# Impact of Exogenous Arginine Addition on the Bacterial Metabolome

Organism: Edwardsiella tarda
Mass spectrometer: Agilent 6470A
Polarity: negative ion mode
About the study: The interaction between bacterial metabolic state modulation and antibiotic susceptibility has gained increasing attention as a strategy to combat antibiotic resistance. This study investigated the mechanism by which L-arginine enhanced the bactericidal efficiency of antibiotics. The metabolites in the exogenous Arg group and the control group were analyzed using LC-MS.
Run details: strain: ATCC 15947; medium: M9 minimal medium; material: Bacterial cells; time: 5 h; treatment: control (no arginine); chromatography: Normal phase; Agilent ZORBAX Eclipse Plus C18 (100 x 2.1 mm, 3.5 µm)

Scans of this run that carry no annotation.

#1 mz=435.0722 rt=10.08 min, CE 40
78.9579:8, 110.9840:6, 167.0105:6, 267.2332:100

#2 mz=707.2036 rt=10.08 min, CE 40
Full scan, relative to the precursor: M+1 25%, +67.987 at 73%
71.9091:4, 78.9577:6, 110.9838:5, 112.9843:33, 166.1721:4, 167.0102:14, 176.0539:4, 199.8872:4
235.8095:5, 247.2193:4, 248.9596:5, 267.2330:100, 290.7659:4, 335.2172:4, 357.8481:4, 435.2504:32
503.2393:40

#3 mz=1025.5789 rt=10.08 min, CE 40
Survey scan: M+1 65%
78.9579:67, 96.9686:9, 152.9949:100, 267.2331:71, 268.2367:3, 560.2983:18, 695.0188:4, 1025.5907:31

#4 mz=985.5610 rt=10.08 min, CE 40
78.9579:19, 140.0106:4, 152.9948:8, 196.0374:10, 295.2643:100, 296.2679:5, 492.3098:92, 493.3129:6

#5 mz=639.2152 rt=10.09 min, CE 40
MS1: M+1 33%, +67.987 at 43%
78.9579:9, 110.9840:6, 112.9843:16, 167.0105:12, 267.2327:100, 268.2371:5, 435.2515:47, 435.3166:3
436.2514:3, 503.2391:26

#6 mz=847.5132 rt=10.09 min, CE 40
78.9580:5, 128.8938:4, 255.2326:100, 423.2513:50, 581.0193:4, 635.7195:4, 834.9561:5

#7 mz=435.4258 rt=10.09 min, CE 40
78.9578:8, 110.9840:6, 167.0105:8, 267.2331:100, 268.2361:7

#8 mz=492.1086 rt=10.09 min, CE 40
78.9578:14, 140.0106:5, 196.0372:9, 295.2640:100

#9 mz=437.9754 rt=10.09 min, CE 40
78.9578:14, 110.9839:9, 167.0103:7, 168.0135:3, 169.0146:4, 267.2328:52, 268.2363:55, 269.2393:100
270.2422:8

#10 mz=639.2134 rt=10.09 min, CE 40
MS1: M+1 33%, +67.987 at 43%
78.9578:9, 110.9839:7, 112.9845:17, 167.0108:10, 218.7486:6, 218.7697:7, 267.2327:100, 268.2361:3
435.2514:53, 435.3165:3, 503.2386:29

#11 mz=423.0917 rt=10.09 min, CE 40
255.2330:100

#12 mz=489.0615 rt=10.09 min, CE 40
130.8931:6, 148.9554:9, 152.9956:10, 153.8537:6, 154.9201:6, 167.0123:6, 217.8562:74, 253.2172:100
421.2362:61

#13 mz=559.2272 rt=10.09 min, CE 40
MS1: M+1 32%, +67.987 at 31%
78.9577:19, 140.0106:5, 152.9947:5, 196.0375:10, 217.8324:6, 217.8715:5, 255.2325:44, 295.2638:100
423.2523:17, 491.2400:9, 492.3089:72

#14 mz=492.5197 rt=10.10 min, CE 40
78.9578:15, 140.0106:4, 196.0372:9, 295.2642:100, 296.2672:5

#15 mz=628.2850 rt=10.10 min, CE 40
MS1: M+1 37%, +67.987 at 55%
78.9577:15, 112.9844:5, 140.0109:4, 196.0370:13, 221.1366:7, 295.2639:100, 296.2650:7, 492.3091:63
493.3167:5, 560.2964:16

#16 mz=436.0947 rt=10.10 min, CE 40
78.9578:9, 110.9840:9, 167.0105:11, 185.0213:3, 267.2333:100, 268.2364:48

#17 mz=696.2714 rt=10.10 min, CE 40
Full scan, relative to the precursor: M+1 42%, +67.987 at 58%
78.9578:16, 112.9843:14, 140.0104:4, 196.0379:17, 214.0477:5, 218.7537:10, 218.7755:7, 229.0226:3
295.2637:100, 296.2696:6, 492.3100:53, 492.3889:4, 560.2963:16

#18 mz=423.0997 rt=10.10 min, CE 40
255.2329:100, 256.2361:3

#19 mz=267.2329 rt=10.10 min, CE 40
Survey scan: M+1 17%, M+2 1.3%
217.9646:2, 267.2332:100

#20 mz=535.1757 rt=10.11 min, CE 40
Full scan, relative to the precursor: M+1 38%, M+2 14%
78.9578:60, 99.9245:12, 100.9320:5, 110.9841:11, 115.9195:18, 116.9273:16, 152.9946:3, 155.9516:2
163.8959:3, 164.9035:5, 164.9946:2, 167.0094:2, 178.8835:26, 179.8911:31, 180.8998:10, 181.9063:2
193.9071:38, 194.9145:20, 196.8941:29, 210.9099:3, 217.9575:11, 217.9929:3, 218.0196:2, 236.9239:2
248.9253:2, 249.9330:5, 266.9358:3, 267.2318:7, 295.2632:3, 296.2672:5, 423.1841:3, 535.1766:100

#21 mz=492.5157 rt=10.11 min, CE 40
78.9578:15, 140.0107:5, 196.0374:9, 295.2642:100, 296.2667:5

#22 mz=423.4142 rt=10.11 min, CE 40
255.2331:100, 256.2361:4

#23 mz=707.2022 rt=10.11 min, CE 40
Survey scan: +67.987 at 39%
61.9818:4, 67.0200:3, 78.9578:5, 94.0824:4, 110.9837:6, 112.9844:38, 115.9185:5, 167.0102:13
180.9720:4, 234.9993:5, 236.1656:4, 267.2324:100, 435.2529:33, 503.2393:54, 530.0718:4, 658.7009:4
697.3686:8

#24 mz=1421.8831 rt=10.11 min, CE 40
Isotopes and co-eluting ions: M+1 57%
140.0108:3, 196.0376:9, 218.2163:8, 218.2371:9, 218.2565:4, 267.2324:25, 295.2259:5, 295.2639:99
296.2664:3, 435.2518:17, 436.2540:4, 492.3088:100, 493.3079:5

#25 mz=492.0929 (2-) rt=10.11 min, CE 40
78.9578:8, 140.0107:4, 196.0372:9, 295.2640:100

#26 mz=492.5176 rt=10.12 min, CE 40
78.9578:14, 140.0107:5, 196.0373:9, 295.2641:100, 296.2676:7

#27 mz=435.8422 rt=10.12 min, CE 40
78.9578:10, 110.9839:8, 167.0104:11, 267.2329:100, 268.2362:17

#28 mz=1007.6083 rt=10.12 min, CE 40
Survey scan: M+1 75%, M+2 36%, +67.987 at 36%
78.9578:22, 140.0108:5, 152.9946:4, 196.0373:10, 295.2639:100, 296.2670:7, 492.3092:71, 493.3114:6
1007.6070:9

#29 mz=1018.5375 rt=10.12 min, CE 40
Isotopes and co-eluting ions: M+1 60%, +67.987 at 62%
78.9578:24, 110.9841:6, 140.0100:4, 167.0103:7, 196.0367:11, 214.0484:3, 224.7793:4, 255.2347:3
267.2325:81, 268.2357:7, 295.2258:5, 295.2638:100, 435.2512:36, 492.3086:59, 493.3134:5, 503.2403:8
560.2968:7, 950.5551:16

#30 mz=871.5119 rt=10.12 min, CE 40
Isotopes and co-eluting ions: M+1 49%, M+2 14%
78.9578:10, 110.9840:8, 167.0104:9, 267.2329:100, 268.2354:4, 435.2514:86, 436.2544:5

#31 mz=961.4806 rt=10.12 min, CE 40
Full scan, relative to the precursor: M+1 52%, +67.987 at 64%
78.9577:12, 110.9838:8, 167.0105:10, 267.2327:100, 268.2359:4, 435.2513:50, 503.2392:12, 893.4880:8

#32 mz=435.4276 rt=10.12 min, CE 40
78.9578:9, 110.9840:7, 167.0105:9, 267.2331:100, 268.2362:5

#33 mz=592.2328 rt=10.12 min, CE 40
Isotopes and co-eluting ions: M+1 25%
78.9578:100, 96.9683:5, 99.9245:15, 114.9481:9, 115.9191:14, 116.9277:4, 141.9590:15, 152.9949:56
164.9045:4, 167.0112:5, 178.8837:20, 179.8912:16, 180.8992:8, 181.9071:4, 192.0067:4, 196.8942:30
205.9302:6, 218.2025:6, 218.2241:11, 218.2451:7, 222.9345:5, 235.9183:8, 236.9236:4, 267.2344:11
279.2331:5, 295.2642:23, 449.2652:6, 532.1915:8, 556.2137:11, 574.2288:7, 592.2347:77

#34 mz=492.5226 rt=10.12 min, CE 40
78.9578:16, 140.0107:5, 196.0372:9, 295.2641:100, 296.2672:7

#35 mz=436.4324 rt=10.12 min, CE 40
78.9578:9, 110.9840:8, 167.0105:8, 267.2328:27, 268.2365:100, 269.2392:3

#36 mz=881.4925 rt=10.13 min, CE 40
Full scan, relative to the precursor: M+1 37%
78.9578:17, 110.9837:14, 167.0102:8, 184.1664:3, 185.0202:4, 255.2013:4, 255.2324:100, 267.2327:87
423.2521:43, 435.2504:52, 435.3650:3, 694.4348:3, 881.4968:13

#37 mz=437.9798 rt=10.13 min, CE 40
78.9578:17, 80.9622:4, 110.9840:11, 112.9881:3, 167.0104:9, 168.0141:4, 169.0149:6, 267.2329:52
268.2363:54, 269.2393:100, 270.2420:11

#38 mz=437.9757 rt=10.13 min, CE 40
78.9578:17, 80.9620:3, 110.9840:10, 112.9882:4, 167.0104:10, 168.0139:4, 169.0149:6, 267.2330:52
268.2364:53, 269.2393:100, 270.2417:10

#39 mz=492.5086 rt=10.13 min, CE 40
78.9578:16, 140.0107:5, 196.0372:9, 295.2641:100, 296.2668:5

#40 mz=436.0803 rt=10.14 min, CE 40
78.9578:31, 110.9840:20, 167.0105:17, 185.0212:4, 267.2330:100, 268.2364:91
